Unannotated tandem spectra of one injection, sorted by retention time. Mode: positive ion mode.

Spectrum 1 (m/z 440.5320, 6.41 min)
<x>437.2945 425.3452 424.3432 423.3503 422.3436 411.2659 317.2523 316.2509 301.2232 300.2361 299.2263 298.2366 282.2083 281.2109 280.2226 253.1155 194.1856 174.1624 142.1434 141.1476 140.1603 136.1385 135.1354 133.1176 131.0451 123.1350 121.1320 95.0984</x>
<height>6.4 10.9 39.3 40.3 100.0 6.4 5.8 10.4 7.3 20.8 8.2 60.4 6.7 13.5 12.1 7.0 10.8 6.7 10.6 13.6 6.0 6.9 13.8 7.4 9.7 5.8 5.9 5.8</height>

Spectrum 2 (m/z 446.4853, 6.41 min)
<x>444.3362 443.9980 443.3582 441.2772 435.7775 426.3410 426.2853 390.3225 383.2574 377.7502 375.3051 371.2586 359.0736 323.2767 321.2052 311.9728 309.2343 263.1685 236.0082 219.1740 210.0874 208.1051 192.1217 189.1029 161.0779 145.1246 144.0098 119.0215</x>
<height>100.0 34.2 40.2 30.8 38.5 35.0 51.3 35.0 31.6 41.0 54.7 35.0 30.8 33.3 34.2 31.6 34.2 33.3 30.8 41.9 34.2 30.8 36.7 30.8 42.7 83.8 36.7 40.2</height>

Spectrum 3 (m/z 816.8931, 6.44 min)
<x>790.6211 719.6100 703.5754 591.9592 541.4501 506.4312 504.4271 491.5066 483.4540 466.3947 465.4039 464.3962 463.4049 462.3982 457.3563 452.3362 449.3745 445.2631 435.4261 381.2755 379.3393 375.3813 375.3543 358.2565 331.3074 267.2397 266.2193 221.1727</x>
<height>18.7 15.5 15.5 14.8 15.5 17.7 14.8 16.6 17.0 19.8 44.5 53.3 53.0 100.0 15.5 14.8 17.0 15.2 14.8 15.5 17.7 15.5 19.8 15.5 31.1 14.5 15.5 15.2</height>

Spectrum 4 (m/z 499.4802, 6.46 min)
<x>499.4814 451.4431 432.3558 388.4564 387.4556 377.3784 280.2463 278.2484 264.2840 263.3011 262.0896 247.2675 246.3037 246.2633 227.0790 225.2045 220.2296 208.2281 205.1982 190.1647 181.0988 164.1404 149.1753 138.1138 132.1520 121.1626 105.1296 98.0660</x>
<height>100.0 6.6 6.2 16.0 29.0 5.5 5.1 9.0 9.3 13.9 5.5 8.0 6.4 27.5 6.6 6.1 5.1 6.2 5.1 5.5 5.1 5.1 5.1 5.8 6.1 11.1 5.9 5.7</height>

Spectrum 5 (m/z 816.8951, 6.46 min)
<x>816.8950 790.8850 724.4461 694.7288 678.7415 624.6245 595.5330 584.6901 541.1935 481.5824 464.5376 463.5240 462.5150 456.5184 438.4376 421.5021 389.4380 361.0480 349.3357 337.3484 331.4025 257.0815 227.0809 220.2095 207.2443 202.1961 181.2166 133.0641</x>
<height>100.0 7.2 9.9 14.5 8.3 6.5 6.9 8.3 6.9 7.9 8.2 7.9 6.9 6.6 7.6 30.5 7.2 10.1 7.6 6.6 14.0 8.2 8.5 6.5 7.1 6.6 8.3 9.4</height>

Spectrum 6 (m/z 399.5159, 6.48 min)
<x>382.4149 369.4084 369.3762 368.3744 367.3714 367.2989 365.2464 353.2165 350.2163 343.3320 331.3118 329.2122 321.7172 309.1829 280.2658 263.1377 254.2127 229.2435 225.1736 187.1430 167.1923 163.1927 161.1482 158.0710 145.1240 144.1195 142.0056 115.0822</x>
<height>5.0 4.8 8.0 33.1 100.0 5.2 4.9 4.9 6.8 4.8 5.5 4.7 5.3 4.8 5.6 5.0 5.4 6.0 4.7 5.6 6.0 6.0 8.0 5.5 22.2 60.1 4.7 5.5</height>

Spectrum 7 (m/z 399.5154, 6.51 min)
<x>373.2866 370.2906 368.2781 367.2744 331.2202 324.2834 299.1632 283.2724 280.1137 279.2420 239.1578 231.0922 224.2016 211.1519 207.1097 189.1582 189.1008 177.1277 166.1200 161.1095 156.8876 145.0830 144.0798 132.0876 131.0835 113.0731 105.0709 91.0584</x>
<height>5.3 6.7 32.0 100.0 12.1 5.0 5.8 5.4 5.3 5.6 5.0 6.3 7.1 5.1 4.9 5.3 4.9 5.1 5.5 9.7 5.3 5.9 98.2 5.2 5.1 5.5 5.1 5.1</height>

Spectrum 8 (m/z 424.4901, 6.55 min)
<x>422.2869 422.2469 421.2817 395.2321 394.2349 394.1899 393.2391 392.2348 347.2610 310.1557 308.2018 304.0873 253.1181 239.2351 216.0943 215.1033 214.1016 199.0678 198.0808 197.0728 196.0853 181.0710 161.0932 160.1138 146.0813 141.1060 134.1090 133.1010</x>
<height>30.9 8.2 13.8 15.1 31.9 7.5 35.6 100.0 10.3 6.2 5.6 6.6 5.7 5.8 6.7 8.5 24.6 10.4 11.3 39.6 13.2 9.7 15.2 5.9 5.9 5.7 5.5 12.9</height>

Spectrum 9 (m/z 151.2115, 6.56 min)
<x>149.1170 149.0214 148.1081 136.1059 135.1030 134.0982 133.0889 120.0767 108.0778 107.0750 59.9243</x>
<height>18.1 17.5 10.8 46.4 100.0 24.1 19.6 16.9 12.3 13.2 12.0</height>

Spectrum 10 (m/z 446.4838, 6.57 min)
<x>410.2647 301.2079 161.0915</x>
<height>100.0 54.2 81.7</height>

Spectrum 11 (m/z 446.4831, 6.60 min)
<x>425.2082 417.2461 410.2656 248.9482 183.8257 133.0983</x>
<height>55.2 54.3 94.3 56.2 64.8 100.0</height>

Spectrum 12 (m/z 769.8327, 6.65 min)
<x>729.2875 498.8888 498.2758 491.2056 486.2960 462.1875 427.2830 404.2277 385.2225 383.2167 351.2115 319.2529 312.0424 280.1163 278.1021 264.1371 261.1161 247.1389 246.1322 232.1152 225.1676 213.1532 195.1543 179.0506 176.1131 163.1148 151.0428 125.0373</x>
<height>18.1 18.1 19.3 19.3 23.3 19.6 18.5 25.6 27.4 18.1 30.4 18.9 18.5 20.0 100.0 28.5 22.6 29.3 93.3 29.3 19.3 21.5 20.4 18.9 18.1 37.8 24.1 18.1</height>

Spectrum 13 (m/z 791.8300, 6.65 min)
<x>788.4297 771.0283 720.4443 703.4366 647.0317 493.2657 477.2611 476.1665 438.2712 409.2964 409.1867 408.2867 407.2745 407.1865 406.2291 405.2523 376.2439 342.2281 341.2197 320.2099 315.2028 313.1831 270.9707 266.0644 233.9235 226.9538 225.0900 202.0540</x>
<height>51.6 48.4 48.4 53.7 53.7 47.3 67.7 45.2 47.3 60.2 54.8 53.7 91.4 100.0 74.2 53.7 48.4 45.2 98.9 62.3 48.4 59.1 45.2 49.5 51.6 58.1 67.7 54.8</height>

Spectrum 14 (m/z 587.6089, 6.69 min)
<x>544.9046 489.2816 477.3375 476.3330 475.3282 467.2705 462.3046 454.3541 453.3484 408.2012 407.1962 354.2369 323.1250 310.2107 284.2120 278.2126 268.1714 256.1734 247.2063 234.1864 221.1377 194.1579 178.1224 162.0879 161.0975 150.1078 134.0964 100.1107</x>
<height>4.5 6.3 7.6 40.0 100.0 4.6 4.6 5.4 8.8 4.8 15.3 4.3 4.3 4.2 4.9 10.6 7.5 4.8 5.2 8.4 5.0 6.5 7.9 4.4 4.9 4.3 6.8 5.9</height>

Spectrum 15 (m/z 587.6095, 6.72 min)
<x>477.3402 476.3339 475.3286 467.2682 453.3409 407.1932 354.2429 278.2109 234.1856 178.1198</x>
<height>9.4 31.4 100.0 8.0 7.5 7.3 4.0 11.9 5.0 4.8</height>

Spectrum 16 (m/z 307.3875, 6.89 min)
<x>305.1571 291.1675 286.1649 272.1093 249.1189 221.9736 198.0477 158.9814 155.9507 149.0378 149.0183 142.8302 136.9782</x>
<height>100.0 23.7 34.6 32.7 28.2 39.8 28.2 29.5 25.6 23.7 25.0 28.9 22.4</height>

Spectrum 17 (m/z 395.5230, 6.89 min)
<x>393.2934 393.2567 393.2090 379.0619 369.2528 337.2020 337.1326 336.2893 335.2934 335.1447 329.2083 321.2364 319.2290 304.3563 303.1878 293.1160 281.0456 280.1891 267.1666 263.1430 254.1176 231.0910 225.1147 219.1107 175.1882 169.0832 134.9900 111.0438</x>
<height>45.6 25.7 81.3 28.7 31.0 25.1 23.4 34.5 55.6 32.2 57.3 100.0 21.6 23.4 22.2 22.8 24.0 31.0 23.4 26.9 25.7 22.8 22.8 34.5 26.9 22.8 31.6 22.8</height>

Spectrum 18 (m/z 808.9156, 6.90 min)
<x>743.4398 583.2545 491.1179 489.3251 486.3657 486.2979 458.2900 456.2928 447.1385 431.9152 382.2731 373.2124 349.2281 348.2842 345.2724 325.2117 320.1718 298.2188 297.2206 243.1295 239.1811 229.1688 228.1585 212.1307 195.1189 194.1153 166.1227 163.1271</x>
<height>13.7 15.0 15.9 14.3 14.6 45.8 43.9 15.3 13.7 14.0 19.0 34.6 15.3 24.0 15.0 45.5 15.3 49.9 100.0 14.6 14.3 16.8 90.0 29.9 14.6 43.9 15.3 21.2</height>

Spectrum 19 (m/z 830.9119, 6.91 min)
<x>829.3687 786.4875 756.4391 755.4421 727.4384 710.3706 709.3658 708.3568 692.3645 612.3673 583.3218 552.2708 470.2303 453.2144 452.2154 395.3127 377.1790 329.2056 288.1581</x>
<height>18.4 20.2 36.6 94.5 19.9 20.5 51.8 100.0 48.8 17.8 34.8 17.8 38.3 51.8 81.9 30.1 23.7 19.6 48.2</height>

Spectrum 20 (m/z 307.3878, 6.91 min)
<x>305.2473 305.1551 290.2111 268.1268 264.1381 249.1598 228.2299 225.1894 149.0257 107.0880 95.0837</x>
<height>26.7 100.0 24.1 34.0 22.5 20.4 21.0 23.0 69.1 29.3 28.3</height>

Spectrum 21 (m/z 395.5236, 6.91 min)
<x>393.2998 393.2054 355.2070 345.6941 336.2930 335.2888 331.0889 330.6945 330.0725 329.2085 321.2377 321.1837 319.2186 317.2099 315.1510 309.2769 299.1609 288.2082 263.1270 259.1661 246.1760 202.1481 197.1529 197.0775 194.1447 155.0997 121.0983 119.0794</x>
<height>100.0 38.6 20.0 15.9 14.5 62.7 22.3 17.7 19.6 36.4 84.6 25.5 17.3 16.4 19.1 17.3 20.9 22.7 18.2 17.7 20.0 19.6 19.1 28.2 17.7 16.8 15.9 16.8</height>

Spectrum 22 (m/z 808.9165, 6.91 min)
<x>568.1089 513.3651 512.8693 507.4187 487.3058 486.2947 486.2101 459.3049 458.3005 373.2117 328.2120 325.2116 310.2224 298.2180 297.3000 297.2657 297.2158 294.1729 284.1929 262.1758 248.1622 229.1638 228.1577 212.1266 199.9675 194.1192 184.1296 111.0480</x>
<height>8.8 9.0 9.2 9.9 12.6 63.9 9.0 8.6 32.2 28.4 10.1 34.8 8.6 31.9 9.5 11.2 100.0 8.4 8.6 8.6 9.3 26.9 67.2 14.3 10.3 10.4 24.0 12.5</height>

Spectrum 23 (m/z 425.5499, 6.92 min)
<x>423.7201 423.3335 407.3114 401.2207 391.1883 383.2115 366.3570 355.2209 353.2738 349.2870 348.2807 345.2540 337.2098 324.2222 323.2173 317.1532 311.2211 309.0706 297.1981 286.6937 281.2058 253.1399 235.2011 207.1715 184.1019 166.0444 157.0533 113.0232</x>
<height>61.6 21.4 29.5 20.9 24.8 21.8 29.5 20.1 19.7 26.9 91.9 29.9 26.5 22.7 100.0 18.8 52.6 19.2 41.0 18.8 19.2 19.2 20.1 21.4 20.1 19.2 20.1 20.9</height>

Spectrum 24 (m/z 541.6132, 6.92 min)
<x>527.3882 526.3015 525.4620 498.4864 483.3015 480.4759 476.3376 461.2573 460.2879 428.8776 407.1906 405.2361 383.2997 359.1953 321.2408 313.1516 280.0926 279.1345 242.9187 241.1761 237.1150 215.0860 203.1422 196.0705 195.0689 192.0933 182.0963 159.1170</x>
<height>48.9 53.3 51.1 42.2 45.6 52.2 61.1 52.2 56.7 42.2 41.1 100.0 41.1 84.4 47.8 56.7 56.7 54.4 44.4 61.1 43.3 50.0 43.3 44.4 44.4 51.1 48.9 54.4</height>

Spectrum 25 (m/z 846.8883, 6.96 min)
<x>844.4509 808.0039 783.2123 771.4159 726.8284 725.3488 724.3340 719.9791 643.2461 628.8462 606.1356 591.2836 546.0326 517.3454 506.1839 494.3300 448.9128 413.2116 408.2804 391.2130 386.1494 332.8624 287.1595 285.1134 255.1788 230.9344 226.9459 144.0888</x>
<height>69.0 52.4 51.2 100.0 58.3 50.0 53.6 63.1 54.8 52.4 48.8 50.0 67.8 53.6 54.8 52.4 47.6 48.8 58.3 50.0 67.8 65.5 51.2 51.2 46.4 58.3 71.4 47.6</height>

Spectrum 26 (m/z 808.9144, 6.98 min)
<x>487.2983 486.2968 459.3088 458.2998 373.2117 326.2166 325.2109 299.2243 298.2190 297.2169 293.1852 229.1614 228.1586 213.1297 212.1273 195.1201 194.1172 184.1319 166.1235 134.0935</x>
<height>19.4 38.4 4.5 13.2 20.9 19.4 36.2 6.6 18.5 100.0 4.1 9.4 65.8 6.7 16.9 5.7 29.5 6.8 7.4 4.2</height>

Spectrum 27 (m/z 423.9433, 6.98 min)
<x>417.2173 416.2344 407.2322 401.7306 397.1977 395.7122 386.2162 361.2470 344.1324 326.1169 312.1591 295.1907 257.1070 251.1714 232.1789 231.0875 221.1719 207.1694 191.1797 191.0614 180.1451 175.1573 170.0476 167.1209 166.1219 134.0948 121.1009 104.0590</x>
<height>36.1 32.6 33.3 41.8 31.9 31.9 32.6 38.3 34.8 33.3 32.6 33.3 34.8 34.0 36.9 68.8 32.6 35.5 32.6 48.2 32.6 42.5 31.2 31.9 31.2 100.0 31.2 31.9</height>

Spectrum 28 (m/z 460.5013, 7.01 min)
<x>442.3116 426.0249 424.2173 423.7133 423.2740 419.1459 418.2544 400.2847 399.3101 395.3120 393.3651 392.8878 391.2569 382.0793 368.7425 359.1629 336.9406 330.1643 322.1735 287.1971 277.0853 248.1444 243.1678 166.0759 163.1405 121.0944 105.0681 83.9189</x>
<height>42.5 45.2 45.2 100.0 37.2 39.8 33.6 50.5 35.4 97.4 33.6 42.5 34.5 47.8 46.0 45.2 46.9 39.0 53.1 39.8 39.0 34.5 33.6 41.6 36.3 35.4 43.4 35.4</height>

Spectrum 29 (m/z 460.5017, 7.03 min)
<x>458.6735 433.0218 431.7104 429.7368 427.2294 423.7243 399.3282 396.3142 395.3153 393.2939 383.3363 382.1414 379.2301 375.2463 360.1514 347.1063 338.6738 335.2883 330.2509 325.0796 296.1463 289.1761 273.1222 254.9472 241.0195 189.0894 133.0857 129.9827</x>
<height>13.1 13.6 12.5 13.6 17.0 47.9 16.4 23.1 100.0 22.3 23.9 13.1 14.8 14.8 18.4 18.1 13.1 15.0 16.2 13.1 12.5 13.4 15.0 14.5 15.9 14.5 12.5 12.5</height>

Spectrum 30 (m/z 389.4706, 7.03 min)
<x>387.2985 387.2575 387.1932 385.2903 379.2456 371.2221 349.1813 327.0554 323.2170 321.2346 310.2009 309.2113 282.9009 281.1169 274.9599 269.2040 261.0796 250.0314 214.1106 149.0214 133.0834 125.1317 109.1093</x>
<height>56.1 54.5 54.5 57.6 57.6 53.0 100.0 65.1 71.2 48.5 65.1 83.3 59.1 54.5 54.5 53.0 65.1 75.8 60.6 74.2 63.6 72.7 72.7</height>

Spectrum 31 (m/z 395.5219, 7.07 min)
<x>393.2976 393.2086 336.2940 335.2914 334.2787 333.2750</x>
<height>100.0 6.0 4.9 14.3 4.3 16.4</height>

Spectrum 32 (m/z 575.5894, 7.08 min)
<x>573.4641 573.4308 557.3190 542.7060 539.3040 485.3139 482.2552 418.2794 415.2535 405.1400 404.2845 316.1849 302.2401 301.1103 293.1075 292.2176 257.0644 248.0920 199.1367 166.1300 166.0884 139.0357 138.0908 137.0582 135.0451 124.0770 109.0658 106.0719</x>
<height>33.8 33.1 33.8 35.2 93.7 44.4 37.3 33.8 38.7 33.1 100.0 34.5 35.9 52.8 34.5 50.7 34.5 96.5 38.7 32.4 89.5 36.6 35.2 33.8 68.3 37.3 62.7 39.5</height>

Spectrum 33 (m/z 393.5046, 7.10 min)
<x>391.2682 390.3287 390.2777 374.9188 364.2823 355.1662 346.8877 342.1241 335.2926 334.2845 333.2723 326.9979 322.3628 311.2569 300.3070 295.1919 288.1824 286.1797 253.0511 246.0803 225.1456 199.1421 193.1683 173.1333 169.0969 157.0889 149.0263 140.0932</x>
<height>24.2 14.4 25.6 14.0 16.8 14.0 14.0 19.3 50.9 36.8 100.0 14.0 21.1 14.7 14.4 14.0 17.2 14.7 15.8 14.0 14.7 16.1 14.4 16.5 16.8 14.0 14.4 14.7</height>

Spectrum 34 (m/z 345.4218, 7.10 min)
<x>343.2249 343.1323 342.7021 327.1984 325.8549 322.2449 303.2274 301.2178 286.3144 283.2056 279.9074 274.9996 268.0921 255.0425 253.1809 238.2263 221.2283 181.1211 168.0869 162.1409 147.0776 144.0819 142.1232 138.0921 121.0603</x>
<height>44.2 44.2 47.7 43.0 48.8 51.2 41.9 46.5 57.0 58.2 41.9 55.8 46.5 46.5 41.9 53.5 54.6 53.5 58.2 52.3 46.5 50.0 60.5 90.7 100.0</height>

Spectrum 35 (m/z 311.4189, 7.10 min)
<x>309.2791 309.1999 296.1532 295.2227 289.1761 283.0918 275.2747 270.3314 253.2062 249.1138 238.0206 225.1570 218.8673 205.1243 193.1876 174.9048 163.1089 149.1324 147.1114 145.0627 143.0331 123.1169</x>
<height>40.2 87.0 43.5 50.0 60.9 48.9 100.0 65.2 47.8 50.0 47.8 44.6 57.6 40.2 39.1 39.1 46.8 66.3 45.7 47.8 51.1 41.3</height>

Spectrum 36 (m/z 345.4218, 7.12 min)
<x>343.2679 343.2254 328.2211 326.1674 296.6876 292.2189 284.2009 276.8801 267.2296 229.1906 163.1456 138.0871 133.0674 121.0638</x>
<height>55.6 90.2 60.5 56.8 45.7 48.2 61.7 50.6 43.2 48.2 48.2 66.7 64.2 100.0</height>

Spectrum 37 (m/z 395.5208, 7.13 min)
<x>393.3481 393.2984 393.2108 375.2464 355.2262 351.2603 349.1294 335.2958 334.2837 333.2766 329.2431 318.2220 317.2680 315.2231 303.1892 293.1855 290.2124 274.1754 266.9240 263.1669 263.1185 261.2179 235.1625 231.1253 205.0673 138.0879 121.0646 97.0713</x>
<height>29.6 100.0 49.4 25.0 25.6 30.8 24.4 29.6 26.2 21.5 31.4 29.1 22.1 25.0 23.3 22.7 24.4 24.4 26.7 22.7 22.7 20.9 27.3 33.7 34.3 33.2 52.3 25.6</height>

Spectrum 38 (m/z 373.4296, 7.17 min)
<x>371.1713 357.2830 357.2190 351.2464 345.2274 341.1965 331.2198 327.2121 315.1938 312.0546 311.2574 293.2051 288.9217 287.2030 280.8694 271.1982 269.1772 268.2639 243.0741 231.1640 231.1277 222.0125 207.9829 203.0603 181.9865 161.0933 133.0854 123.1122</x>
<height>92.0 52.9 57.5 52.9 75.9 50.6 56.3 42.5 49.4 57.5 48.3 100.0 60.9 51.7 43.7 63.2 47.1 42.5 44.8 59.8 55.2 51.7 52.9 51.7 44.8 78.2 41.4 51.7</height>

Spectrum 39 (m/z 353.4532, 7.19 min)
<x>351.2884 351.2469 346.0824 333.2414 324.9203 309.1684 293.2067 292.2026 291.3109 291.1962 291.0657 274.1979 273.2130 273.1900 249.1409 245.1749 223.1283 210.1919 209.1117 205.1261 203.1393 189.1679 179.1417 172.1052 171.1018 155.1096 137.0993 109.1068</x>
<height>10.2 9.7 9.7 18.4 9.7 10.0 10.2 37.4 14.1 100.0 10.0 11.5 11.7 9.5 10.2 11.0 17.5 11.0 10.6 9.5 9.3 11.3 9.5 10.8 10.2 11.9 10.8 9.1</height>

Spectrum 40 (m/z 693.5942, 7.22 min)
<x>690.5546 679.2110 678.2503 678.2103 677.2115 676.2166 676.0505 675.2129 656.2512 614.8437 566.5587 544.1451 543.1499 541.1591 518.1749 517.1806 516.1794 515.1813 469.7989 438.2474 393.1897 355.1310 301.1699 267.0753 239.1133 220.9254 202.0433 185.0044</x>
<height>26.8 28.6 25.3 47.9 95.3 34.3 23.9 100.0 23.5 26.8 29.1 23.9 30.5 26.3 23.0 41.8 27.7 31.5 24.4 23.0 50.2 23.5 23.5 45.1 23.0 28.2 25.3 23.5</height>

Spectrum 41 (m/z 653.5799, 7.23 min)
<x>636.2218 623.2055 622.2078 621.2025 605.1930 603.1948 489.1443 487.1455 471.1359 379.1106 377.1158 353.1936 349.2075 297.1327 293.0365 291.0305 251.1270 251.0074 227.0904 224.9750 224.1198 212.1175 193.1257 184.9615 172.0856 155.1071 111.0793 99.0438</x>
<height>44.0 27.5 37.2 53.3 100.0 98.7 29.5 29.9 32.9 39.6 50.7 30.9 31.9 47.6 53.0 48.0 26.2 25.5 53.7 30.9 29.9 36.2 25.5 31.9 38.6 27.5 31.2 40.6</height>

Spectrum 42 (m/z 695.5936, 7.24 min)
<x>693.2249 678.2156 677.2130 676.2126 675.2127 543.1562 542.1567 541.1606 517.1741 515.1749 393.1874 267.0815</x>
<height>100.0 8.0 21.7 12.0 26.1 5.1 5.6 4.6 4.3 4.3 8.0 7.1</height>

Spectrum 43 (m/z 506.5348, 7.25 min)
<x>504.8492 504.3844 490.3641 478.2628 470.2998 468.2565 462.2830 449.2748 447.4497 356.9137 335.2648 315.2885 288.9244 281.1155 281.0555 253.1037 246.1353 238.2159 227.1999 192.1012 187.0885 179.1497 164.1078 154.0854 146.0989 141.0359 138.0934 120.0910</x>
<height>45.8 28.5 29.2 29.2 28.5 29.2 34.0 33.3 31.3 32.7 40.3 32.0 32.7 32.7 32.7 36.1 34.0 34.0 30.6 88.9 30.6 33.3 100.0 34.0 33.3 34.7 29.2 32.0</height>

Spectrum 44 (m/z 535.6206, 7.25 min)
<x>533.3093 503.3058 474.2597 469.9844 459.0165 432.2376 427.2514 408.2130 407.2479 386.8638 331.2371 311.1374 305.2037 279.1044 253.1480 248.1433 246.1727 237.1117 229.1473 207.1398 198.1373 164.1501 155.1078 155.0823 154.0851 150.0888 140.0726 138.0326</x>
<height>36.0 34.6 39.0 35.3 44.1 41.9 40.5 32.4 47.1 37.5 36.0 43.4 33.1 40.5 41.9 100.0 42.6 37.5 32.4 40.5 35.3 37.5 52.2 33.8 65.5 30.2 32.4 30.2</height>

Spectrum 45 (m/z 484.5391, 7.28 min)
<x>482.2756 481.2539 474.2076 453.2589 452.2566 438.1349 431.2040 416.2762 416.2389 330.0902 285.1660 249.1532 248.8581 248.0908 246.0888 229.0870 228.0749 197.0341 193.0705 192.1009 179.1043 179.0699 174.0903 174.0310 164.1074 161.0601 151.0318 133.0667</x>
<height>26.2 41.6 37.8 35.2 100.0 21.0 22.1 24.4 46.5 24.7 19.9 18.7 18.4 21.0 34.8 18.0 30.3 35.6 21.7 44.6 19.1 19.1 23.6 19.5 24.0 21.0 18.7 20.2</height>

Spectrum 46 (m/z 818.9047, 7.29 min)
<x>816.5073 815.5087 814.4659 803.6406 801.0315 778.2672 774.4811 761.4423 743.4238 694.3426 692.4115 638.8409 621.3427 595.1479 579.2488 492.8870 485.2994 483.3009 438.2067 360.2325 354.1413 325.0670 311.1091 305.0610 266.1494 230.1511 229.0779 165.1251</x>
<height>81.3 50.4 35.8 33.3 44.7 34.1 38.2 35.8 45.5 100.0 38.2 41.5 33.3 33.3 38.2 40.6 35.8 36.6 65.0 32.5 32.5 34.9 35.8 43.1 39.0 33.3 32.5 42.3</height>

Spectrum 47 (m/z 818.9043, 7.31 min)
<x>816.5193 815.5238 762.7999 756.6418 752.5867 743.4241 743.0930 694.3480 619.3070 571.8755 528.8146 483.2991 477.2586 477.0283 456.2103 441.2893 439.1979 438.1979 365.2117 363.0250 290.1664 278.2311 242.9342 241.1359 226.9480 202.1000 180.0990 100.1135</x>
<height>48.9 83.0 48.9 52.3 50.0 63.6 50.0 100.0 47.7 56.8 64.8 78.4 46.6 46.6 83.0 47.7 71.6 78.4 46.6 55.7 51.1 46.6 46.6 63.6 48.9 62.5 46.6 61.4</height>

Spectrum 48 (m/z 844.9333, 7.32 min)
<x>741.7919 722.7664 722.3900 713.2135 698.3723 675.1876 663.4474 633.4176 606.3347 600.3240 576.1844 558.7775 523.3525 506.2617 505.2788 465.2138 438.8145 437.8814 430.9112 376.2358 289.1648 288.1541 247.1446 234.1831 226.9557 225.1148 181.1204 145.0980</x>
<height>54.8 53.6 44.0 45.2 46.4 44.0 66.7 61.9 50.0 46.4 50.0 56.0 46.4 57.2 50.0 42.9 48.8 47.6 41.7 41.7 44.0 60.8 79.8 41.7 100.0 63.1 63.1 48.8</height>

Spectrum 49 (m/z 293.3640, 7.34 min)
<x>291.2288 291.1954 274.6983 274.2143 273.2198 267.1017 263.0980 251.1012 249.1473 248.0024 237.9337 236.2121 233.9853 226.0321 206.0762 197.0077 189.0503 165.0691 161.1324 160.1322 158.1183 150.0182 149.0244 146.1015 140.1091 109.0943 102.0913 49.0086</x>
<height>21.2 23.7 27.1 19.2 21.2 30.5 27.6 21.2 22.2 21.7 23.2 21.7 27.6 28.6 30.1 20.2 19.7 27.6 36.0 100.0 28.6 19.2 28.1 25.1 18.2 18.2 27.1 27.6</height>

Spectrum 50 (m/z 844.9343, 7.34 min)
<x>775.2188 752.1503 742.4478 722.3659 620.3423 608.8751 574.2759 559.0174 555.3544 510.2415 510.1966 506.8677 506.3169 504.9301 498.7752 474.2125 436.6875 433.3223 387.7921 327.2053 323.1299 306.1675 256.9546 254.1590 245.0692 226.9506 199.1160 159.1145</x>
<height>56.3 56.3 69.0 100.0 76.1 57.7 57.7 56.3 59.2 84.5 56.3 56.3 62.0 66.2 66.2 56.3 74.6 57.7 64.8 56.3 67.6 73.2 59.2 66.2 60.5 71.8 59.2 56.3</height>

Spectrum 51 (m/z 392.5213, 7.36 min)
<x>374.3008 373.1936 348.3367 347.3104 325.2661 316.2732 311.1658 290.2045 289.1108 278.2412 278.1749 275.8900 261.2169 250.1767 240.1947 236.1651 234.0310 223.1788 221.1736 195.1190 192.1421 191.1256 178.1215 164.1001 149.0209 146.9709 143.1063 122.0569</x>
<height>31.3 25.2 29.9 22.9 47.7 21.5 19.6 33.6 19.6 26.6 19.2 19.2 23.8 100.0 21.0 58.9 23.8 18.7 78.5 18.2 52.3 21.5 28.5 29.9 53.3 18.2 21.5 25.7</height>

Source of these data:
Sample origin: Cyanobacteria
Acquired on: maXis
Study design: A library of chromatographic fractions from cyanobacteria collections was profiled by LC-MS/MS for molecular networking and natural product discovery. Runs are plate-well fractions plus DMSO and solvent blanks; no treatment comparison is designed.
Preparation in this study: Cyanobacterial extracts fractionated in 96-well plates, analyzed by LC-ESI-qToF MS/MS on a maXis instrument.
Sample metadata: method: LC-ESI-qToF MS/MS, maXis
Project: Cyanobacteria
Accession: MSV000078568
